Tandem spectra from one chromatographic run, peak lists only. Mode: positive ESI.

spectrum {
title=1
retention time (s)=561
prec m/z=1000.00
       m/z  INTENSITY
---------------------
   291.101      100.0
    84.081       72.5
    85.028       56.4
   301.086       46.5
   113.964       42.2
    86.096       35.5
    87.004       25.9
   315.101       20.1
   292.105       18.1
    98.984       17.1
    70.065       16.5
    72.937       14.5
    77.999       14.3
   343.096       13.2
    53.003       12.3
   435.144       11.4
   290.094       11.3
    71.049        9.8
}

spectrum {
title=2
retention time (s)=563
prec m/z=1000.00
       m/z  INTENSITY
---------------------
   291.102      100.0
    85.028       59.0
    84.081       52.8
   301.086       49.0
    86.096       47.6
   113.964       29.0
    98.984       20.8
   315.101       19.9
    87.004       17.6
    70.065       17.4
   292.105       16.0
    53.003       12.6
   343.096       11.6
   290.094       11.2
   435.144       10.8
    72.937       10.1
    71.049        9.4
    77.999        9.3
}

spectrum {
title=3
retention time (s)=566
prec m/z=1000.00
       m/z  INTENSITY
---------------------
   291.101      100.0
    84.081       76.0
    86.096       63.4
    85.028       61.3
   301.086       46.4
   113.964       40.1
    87.004       23.7
    98.984       22.8
   315.101       20.1
    70.065       18.0
   292.105       18.0
    53.003       17.9
    77.999       15.3
    72.937       14.9
   343.096       12.3
   435.144       11.6
   290.094       11.5
    71.049        9.8
}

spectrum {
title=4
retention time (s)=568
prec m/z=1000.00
       m/z  INTENSITY
---------------------
    86.096      100.0
    84.081       96.6
   291.102       96.0
    85.028       64.6
   113.964       57.5
   301.086       43.7
    98.984       34.8
    87.004       29.7
    70.065       27.5
    53.003       26.0
    72.937       20.7
   315.101       19.8
    77.999       19.3
   292.105       18.2
    90.948       16.0
   114.091       15.9
    72.045       13.0
   305.081       12.8
}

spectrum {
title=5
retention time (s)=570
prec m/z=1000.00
       m/z  INTENSITY
---------------------
    86.096      100.0
    84.081       99.6
   113.964       60.3
   291.101       41.0
    85.028       38.4
    87.004       35.8
    98.984       31.8
    70.065       27.6
    53.003       24.1
    77.999       22.2
    72.937       21.4
   301.086       19.3
   114.091       14.7
    90.948       14.2
   305.081       12.9
   154.159       10.7
    72.044       10.4
   182.154        8.4
}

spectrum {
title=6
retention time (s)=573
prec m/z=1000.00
       m/z  INTENSITY
---------------------
    86.096      100.0
    84.081       94.4
   113.964       66.7
    98.984       37.1
    87.004       34.7
    85.028       33.5
    70.065       29.4
    53.003       25.1
    72.937       23.8
    77.999       22.1
   305.081       21.9
   291.101       19.5
    90.948       18.6
   114.091       14.5
   154.159       12.5
    72.044       11.8
    71.049       10.1
    56.965        9.9
}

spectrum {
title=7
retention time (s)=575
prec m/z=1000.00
       m/z  INTENSITY
---------------------
    84.081      100.0
    86.096       81.8
   113.964       64.9
    98.984       40.5
   305.081       39.0
    87.004       36.5
    85.028       34.9
    70.065       32.3
    53.003       30.9
    72.937       25.9
    77.999       21.3
    90.948       21.2
   114.091       15.4
    72.044       11.2
   307.096       11.1
    71.049       10.5
   106.992        9.9
   149.023        9.8
}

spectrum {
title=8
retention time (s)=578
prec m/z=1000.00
       m/z  INTENSITY
---------------------
    84.081      100.0
   113.964       89.6
    87.004       47.5
    85.028       41.2
    86.096       40.8
   305.081       36.0
    77.999       30.9
    72.937       28.7
    70.065       27.0
    98.984       26.6
    53.003       23.5
    90.948       20.8
   307.096       16.8
    71.049       13.5
    88.076       13.2
   106.992       12.4
    56.965       10.1
   131.974        9.6
}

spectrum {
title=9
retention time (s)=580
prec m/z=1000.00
       m/z  INTENSITY
---------------------
    84.081      100.0
   113.964       63.8
    85.028       56.8
   305.081       53.5
    86.096       47.0
    98.984       37.2
    87.004       36.5
    70.065       33.7
   307.096       31.5
    53.003       29.9
    72.937       23.8
    77.999       22.4
    90.948       19.8
    71.049       16.3
   129.054       11.7
    72.045       10.8
   149.023       10.7
    57.070       10.4
}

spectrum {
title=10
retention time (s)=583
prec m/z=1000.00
       m/z  INTENSITY
---------------------
    84.081      100.0
   113.964       67.2
    85.028       53.7
   305.081       43.5
    86.096       41.9
    98.984       40.4
   307.096       35.4
    87.004       33.2
    53.003       30.9
    70.065       30.9
    72.937       23.7
    77.999       20.4
    90.948       18.7
    71.049       14.4
    57.070       10.2
   120.081        9.8
   106.992        9.8
   451.139        9.5
}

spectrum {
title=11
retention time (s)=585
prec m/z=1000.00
       m/z  INTENSITY
---------------------
    84.081      100.0
   113.964       66.1
    85.028       39.3
    98.984       34.5
    86.096       33.1
   305.081       32.6
    87.004       32.5
    70.065       27.8
    53.003       24.9
   307.096       24.7
    72.937       21.9
    77.999       20.2
    90.948       18.4
    71.049       10.8
   106.992        9.9
   149.023        8.4
    72.044        8.2
    88.076        8.0
}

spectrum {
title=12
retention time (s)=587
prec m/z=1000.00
       m/z  INTENSITY
---------------------
    84.081      100.0
   113.964       75.2
    86.096       53.6
    87.004       41.8
    98.984       35.2
    70.065       30.9
    53.003       27.1
    72.937       26.2
    77.999       24.3
    85.028       24.2
   305.081       23.8
    90.948       20.0
   307.096       17.5
   130.065       11.2
    88.076       10.8
   106.992       10.7
   149.023       10.7
    72.044       10.4
}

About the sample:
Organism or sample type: Actinokineospora sp. EG49
Instrument: Q Exactive
Strain: EG49
Method: Q Exactive
Title: Actinokineospora EG49 elicitation
Repository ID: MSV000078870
